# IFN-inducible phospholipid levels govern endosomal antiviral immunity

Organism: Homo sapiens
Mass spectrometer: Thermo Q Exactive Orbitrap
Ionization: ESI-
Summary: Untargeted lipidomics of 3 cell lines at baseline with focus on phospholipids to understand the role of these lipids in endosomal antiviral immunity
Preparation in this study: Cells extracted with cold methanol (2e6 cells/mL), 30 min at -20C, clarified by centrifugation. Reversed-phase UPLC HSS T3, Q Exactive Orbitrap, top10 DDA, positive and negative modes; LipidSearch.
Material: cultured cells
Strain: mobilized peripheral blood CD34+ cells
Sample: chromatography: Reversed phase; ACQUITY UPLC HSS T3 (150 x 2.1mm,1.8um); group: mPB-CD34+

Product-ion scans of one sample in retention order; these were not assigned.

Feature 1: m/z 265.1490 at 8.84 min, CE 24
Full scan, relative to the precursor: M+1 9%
m/e, Abundance
265.1488, 1.00
136.0086, 0.26
167.1129, 0.24
129.1527, 0.22
56.9001, 0.19

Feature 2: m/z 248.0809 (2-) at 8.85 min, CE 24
m/e, Abundance
248.0804, 1.00
89.5956, 0.18
118.1874, 0.17
398.7423, 0.17
223.1658, 0.16
290.7616, 0.15
61.9870, 0.15
202.1749, 0.14
90.1131, 0.14
79.9300, 0.14
54.9058, 0.12

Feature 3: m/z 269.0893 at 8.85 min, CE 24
m/e, Abundance
267.2334, 1.00
59.0125, 0.98
237.8727, 0.24

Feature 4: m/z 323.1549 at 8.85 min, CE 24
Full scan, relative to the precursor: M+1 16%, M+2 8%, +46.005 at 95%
m/e, Abundance
323.1559, 1.00
61.9869, 0.82
191.0565, 0.79
206.6815, 0.48
116.5378, 0.44
105.5859, 0.44
109.2673, 0.41
58.8722, 0.41
58.7291, 0.41
50.8005, 0.40
51.6177, 0.36
50.7517, 0.34

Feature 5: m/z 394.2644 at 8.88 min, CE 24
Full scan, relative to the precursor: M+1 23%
m/e, Abundance
59.0125, 1.00
61.9870, 0.34
92.0718, 0.14
92.0773, 0.12
311.1714, 0.11
60.0158, 0.09
147.9951, 0.06
162.8224, 0.06

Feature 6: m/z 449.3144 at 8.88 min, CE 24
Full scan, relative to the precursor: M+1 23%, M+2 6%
m/e, Abundance
160.9416, 1.00
209.7808, 0.96
92.0744, 0.84
122.8905, 0.82
240.9210, 0.81
160.9684, 0.77

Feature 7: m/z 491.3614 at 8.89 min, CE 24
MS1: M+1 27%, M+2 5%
m/e, Abundance
369.0495, 1.00
317.2041, 1.00
210.9494, 0.99
356.9170, 0.98
142.9582, 0.97
332.8393, 0.97
114.9355, 0.87
138.1088, 0.83

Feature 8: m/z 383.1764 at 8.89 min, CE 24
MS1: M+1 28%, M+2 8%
m/e, Abundance
59.0125, 1.00
323.1551, 0.19
151.9222, 0.10
63.3138, 0.08
83.7981, 0.08

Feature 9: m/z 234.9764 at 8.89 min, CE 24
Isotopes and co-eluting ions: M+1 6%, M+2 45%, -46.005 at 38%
m/e, Abundance
59.0125, 1.00
207.9518, 0.05
191.9833, 0.05
234.9767, 0.05

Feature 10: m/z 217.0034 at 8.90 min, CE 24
m/e, Abundance
171.8845, 1.00
59.0126, 0.91
217.0034, 0.46
215.0103, 0.45
61.9870, 0.41
174.9921, 0.41
215.0511, 0.23
199.8509, 0.18
116.9281, 0.16
142.9102, 0.15

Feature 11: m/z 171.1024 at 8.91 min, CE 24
m/e, Abundance
171.1022, 1.00
127.1119, 0.27
125.8915, 0.19
89.0233, 0.16
169.1222, 0.16
61.9869, 0.15
168.8361, 0.14
59.0124, 0.09
168.9902, 0.08
133.0141, 0.08

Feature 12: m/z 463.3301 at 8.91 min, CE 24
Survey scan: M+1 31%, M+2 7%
m/e, Abundance
59.0125, 1.00
61.9870, 0.82
92.0760, 0.23
331.2364, 0.18
51.9968, 0.16
64.0919, 0.14

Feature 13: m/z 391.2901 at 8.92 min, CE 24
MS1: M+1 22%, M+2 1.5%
m/e, Abundance
59.0125, 1.00

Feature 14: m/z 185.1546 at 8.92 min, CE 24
m/e, Abundance
185.1540, 1.00
115.9195, 0.31
100.9325, 0.13
141.1286, 0.12
116.9279, 0.11
164.0700, 0.10
141.0914, 0.10
143.1825, 0.10
61.9870, 0.09
87.9032, 0.09
58.9610, 0.09
100.8790, 0.09
62.9924, 0.08
77.0725, 0.08

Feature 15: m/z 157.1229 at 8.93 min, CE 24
m/e, Abundance
115.9197, 1.00
157.1227, 0.67
100.9325, 0.31
113.9253, 0.27
98.9378, 0.06
57.9743, 0.06
116.9274, 0.05
59.0124, 0.05
113.0959, 0.04

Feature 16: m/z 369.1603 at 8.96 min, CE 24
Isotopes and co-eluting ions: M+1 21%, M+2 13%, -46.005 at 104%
m/e, Abundance
92.0755, 1.00
311.1707, 0.54
341.1526, 0.50
333.0666, 0.46
290.3089, 0.46
361.6951, 0.45
81.8729, 0.45
102.9604, 0.43
122.0983, 0.42
160.9672, 0.41

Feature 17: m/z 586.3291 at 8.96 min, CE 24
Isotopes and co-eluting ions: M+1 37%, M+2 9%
m/e, Abundance
61.9870, 1.00
370.7779, 0.17
182.1402, 0.16
54.0296, 0.14

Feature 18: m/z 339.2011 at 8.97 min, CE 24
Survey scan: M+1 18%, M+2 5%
m/e, Abundance
339.2007, 1.00
128.0727, 0.01
92.0745, 0.01

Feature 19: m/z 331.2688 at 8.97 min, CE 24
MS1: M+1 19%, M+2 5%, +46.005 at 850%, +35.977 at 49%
m/e, Abundance
331.2687, 1.00
226.2395, 0.18
189.9890, 0.16
50.0154, 0.14
74.8806, 0.13

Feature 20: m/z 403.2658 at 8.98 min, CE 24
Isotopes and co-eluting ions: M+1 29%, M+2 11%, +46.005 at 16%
m/e, Abundance
403.2646, 1.00
269.0350, 0.37
223.1616, 0.21
65.9501, 0.17
71.8772, 0.15
60.0603, 0.14

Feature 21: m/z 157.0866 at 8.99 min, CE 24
m/e, Abundance
115.9197, 1.00
100.9324, 0.31
113.9254, 0.22
157.0864, 0.14
98.9379, 0.07
59.0125, 0.05
57.9743, 0.04
116.9272, 0.04

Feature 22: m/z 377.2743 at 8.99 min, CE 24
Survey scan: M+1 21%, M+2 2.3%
m/e, Abundance
234.9336, 1.00
343.2987, 0.97
143.3692, 0.96
193.4853, 0.94
61.3527, 0.90
205.3367, 0.88
104.6588, 0.85
103.1975, 0.81
122.2163, 0.74
68.6007, 0.68
60.8058, 0.66
53.3222, 0.63

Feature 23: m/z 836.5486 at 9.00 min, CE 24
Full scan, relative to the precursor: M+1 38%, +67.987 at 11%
m/e, Abundance
255.2335, 1.00
283.2642, 0.67
529.6326, 0.46
419.2619, 0.44
788.1349, 0.40
385.1062, 0.40
244.0297, 0.37
198.1284, 0.36
77.9365, 0.34
82.9909, 0.32
96.9710, 0.31

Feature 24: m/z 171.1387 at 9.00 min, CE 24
m/e, Abundance
171.1384, 1.00
127.1117, 0.36
125.8915, 0.31
61.9869, 0.19
169.1230, 0.16
154.9463, 0.14
83.0240, 0.13
127.0750, 0.12
89.0231, 0.12
168.9890, 0.10
57.9205, 0.10
168.8369, 0.10
51.0067, 0.08

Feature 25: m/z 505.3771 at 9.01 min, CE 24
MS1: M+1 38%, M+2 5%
m/e, Abundance
59.0126, 1.00
376.9800, 0.11
63.8849, 0.10
66.8853, 0.09

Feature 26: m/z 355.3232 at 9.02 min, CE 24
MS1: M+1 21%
m/e, Abundance
355.3232, 1.00
92.0758, 0.18
167.9614, 0.08
166.9505, 0.07
165.0319, 0.07

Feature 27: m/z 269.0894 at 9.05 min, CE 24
m/e, Abundance
59.0126, 1.00
267.2334, 0.67
237.8712, 0.24
236.8722, 0.19
87.8756, 0.17
149.1076, 0.15
121.8995, 0.15

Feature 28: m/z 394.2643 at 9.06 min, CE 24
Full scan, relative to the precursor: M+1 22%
m/e, Abundance
59.0125, 1.00
61.9869, 0.28
92.0767, 0.15
311.1702, 0.14
325.1849, 0.10
163.0163, 0.08
122.9588, 0.06
60.0157, 0.06
150.1722, 0.06
79.0382, 0.06
120.1553, 0.06
63.0612, 0.06

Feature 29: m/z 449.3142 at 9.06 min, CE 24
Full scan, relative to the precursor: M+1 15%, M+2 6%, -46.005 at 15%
m/e, Abundance
180.1144, 1.00
92.9605, 0.94
70.0953, 0.83
53.0078, 0.73
56.0301, 0.67

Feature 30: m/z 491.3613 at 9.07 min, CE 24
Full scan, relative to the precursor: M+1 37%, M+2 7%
m/e, Abundance
437.2432, 1.00
207.1362, 0.81
75.9509, 0.79
90.0975, 0.75
